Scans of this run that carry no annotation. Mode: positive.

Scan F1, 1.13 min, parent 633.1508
90.943:41 357.049:38 622.014:72 631.165:55 633.153:999

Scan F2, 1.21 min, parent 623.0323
269.922:46 289.931:66 331.943:105 333.937:42 351.952:71 353.946:42 373.956:40 393.963:209 413.971:140 415.966:125 455.982:161 457.982:57 475.989:201 477.984:351 540.003:879 541.006:89 558.015:320 623.032:999

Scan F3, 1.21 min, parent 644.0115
359.217:43 602.021:299 644.012:999

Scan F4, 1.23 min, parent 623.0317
289.930:59 331.943:95 351.951:71 353.947:42 373.957:39 393.963:184 413.970:140 415.965:120 455.983:148 457.980:45 475.989:169 477.985:304 478.986:37 540.004:850 541.007:87 558.015:275 623.032:999

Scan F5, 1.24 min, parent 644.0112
235.081:53 237.059:86 355.059:51 436.803:53 449.834:62 518.000:80 522.857:54 538.002:50 561.971:65 582.017:56 602.021:569 603.022:54 644.012:999

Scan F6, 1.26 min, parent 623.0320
289.932:56 291.925:42 331.943:109 351.951:92 373.957:45 393.963:228 395.960:46 413.970:123 415.966:116 455.982:186 457.980:52 475.991:194 477.985:333 478.984:52 540.004:933 541.006:103 558.015:305 623.032:999

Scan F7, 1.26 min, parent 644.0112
355.065:68 455.984:59 602.025:219 622.037:130 639.971:62 644.009:999

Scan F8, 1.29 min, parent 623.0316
289.929:61 331.942:99 351.950:65 393.962:184 395.959:38 413.969:131 415.966:116 455.982:166 457.978:54 475.990:189 477.985:338 540.004:889 541.007:99 558.014:278 623.031:999

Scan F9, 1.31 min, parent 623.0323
289.931:41 331.944:85 351.950:68 393.963:173 413.971:100 415.967:109 455.982:147 457.979:52 475.989:155 477.986:301 540.004:810 541.009:77 558.015:273 623.031:999

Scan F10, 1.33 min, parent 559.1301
301.040:26 357.052:30 559.130:999

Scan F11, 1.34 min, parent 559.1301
209.099:24 300.055:26 355.060:32 357.059:34 362.916:32 416.958:26 444.752:24 559.130:999

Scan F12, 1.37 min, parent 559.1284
242.868:28 308.845:27 417.418:24 422.863:23 463.893:22 559.129:999

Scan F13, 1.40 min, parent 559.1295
250.007:21 452.806:25 559.127:999

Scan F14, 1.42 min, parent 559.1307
286.991:46 298.998:27 300.981:27 357.062:33 444.843:27 460.966:27 510.338:26 521.950:27 559.128:999

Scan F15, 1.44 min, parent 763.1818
140.041:130 225.026:65 283.033:51 299.050:163 300.048:84 301.046:83 302.050:46 355.060:113 357.061:62 359.024:49 361.013:87 417.032:90 431.077:49 504.103:55 505.102:70 721.954:45 761.222:46 763.177:999

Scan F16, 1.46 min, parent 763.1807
140.043:85 149.018:114 221.064:113 281.040:71 282.040:72 283.036:91 299.045:137 300.048:112 301.054:74 359.015:139 360.017:110 417.026:135 431.079:91 622.032:121 695.991:77 705.980:104 739.960:95 763.181:999

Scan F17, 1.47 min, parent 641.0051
237.063:148 359.020:193 415.807:129 582.005:148 602.022:999 622.027:277 638.146:251

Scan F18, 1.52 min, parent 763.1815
140.041:69 167.030:75 225.028:59 239.076:78 282.038:50 299.048:88 300.052:59 343.010:49 355.057:51 360.019:47 361.021:59 431.089:56 505.100:45 602.025:69 622.023:63 623.029:45 644.021:56 763.178:999

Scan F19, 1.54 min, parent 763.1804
140.042:89 221.070:47 225.024:50 240.083:52 283.036:61 299.052:145 301.048:87 355.058:56 359.027:64 361.015:94 415.031:51 416.041:62 430.081:58 505.093:46 622.016:68 677.962:100 721.958:48 763.178:999

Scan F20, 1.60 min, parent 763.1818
140.042:67 147.037:47 167.033:141 226.022:42 239.076:54 240.081:69 282.038:60 299.042:105 301.044:100 357.054:66 359.027:67 415.030:92 417.030:67 430.079:45 431.080:67 622.029:74 644.016:49 763.182:999

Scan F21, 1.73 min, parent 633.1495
139.018:33 357.060:34 436.857:33 631.157:34 633.149:999

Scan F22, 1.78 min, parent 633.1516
284.995:44 357.061:54 395.857:63 400.923:50 455.030:41 622.031:119 631.188:60 633.149:999

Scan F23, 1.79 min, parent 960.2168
226.940:85 339.182:414 340.190:95 341.198:222 342.200:47 343.219:44 357.193:160 622.031:63 644.011:999 645.014:106

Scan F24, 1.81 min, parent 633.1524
388.787:28 446.904:30 467.949:29 506.901:33 622.027:48 633.150:999

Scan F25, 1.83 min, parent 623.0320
289.930:66 331.944:109 351.952:80 373.956:44 393.963:182 413.971:133 415.966:118 455.983:161 457.978:58 475.989:183 477.986:319 540.004:889 541.006:102 558.015:284 623.032:999

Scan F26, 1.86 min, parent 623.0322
289.931:71 331.943:112 333.940:41 351.951:86 353.946:51 393.963:208 395.960:42 413.971:139 415.966:115 455.983:180 457.979:62 475.990:211 477.985:371 478.985:45 540.004:926 541.007:103 558.016:290 623.032:999

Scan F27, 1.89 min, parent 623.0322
289.930:57 331.944:106 333.939:44 351.950:71 353.946:53 373.957:40 393.963:212 395.959:43 413.969:129 415.966:104 455.983:178 457.979:57 475.990:199 477.985:336 540.004:875 541.006:87 558.015:292 623.032:999

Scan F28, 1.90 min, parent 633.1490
432.792:34 443.096:36 622.026:55 633.152:999

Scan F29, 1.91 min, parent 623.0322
269.922:41 289.929:68 290.915:41 331.943:107 351.951:82 353.946:50 373.955:42 393.963:221 413.971:143 415.966:127 455.982:165 457.979:60 475.989:219 477.985:377 540.004:971 541.007:103 558.016:293 623.032:999

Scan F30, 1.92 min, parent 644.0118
462.096:52 486.792:53 489.478:51 540.000:61 582.017:102 602.023:356 637.972:52 639.971:63 644.010:999

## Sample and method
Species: Rivulariaceae (cyanobacteria)
Acquired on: maXis
Preparation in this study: Cyanobacteria extracts and SPE fractions; UltiMate 3000 UPLC, Kinetex 1.7 um C18 column (50x2.1 mm), maXis Impact HD Q-TOF, ESI.
This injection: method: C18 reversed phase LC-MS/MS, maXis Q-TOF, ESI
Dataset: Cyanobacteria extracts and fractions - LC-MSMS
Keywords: Rivulariaceae, Cyanobacteria
Repository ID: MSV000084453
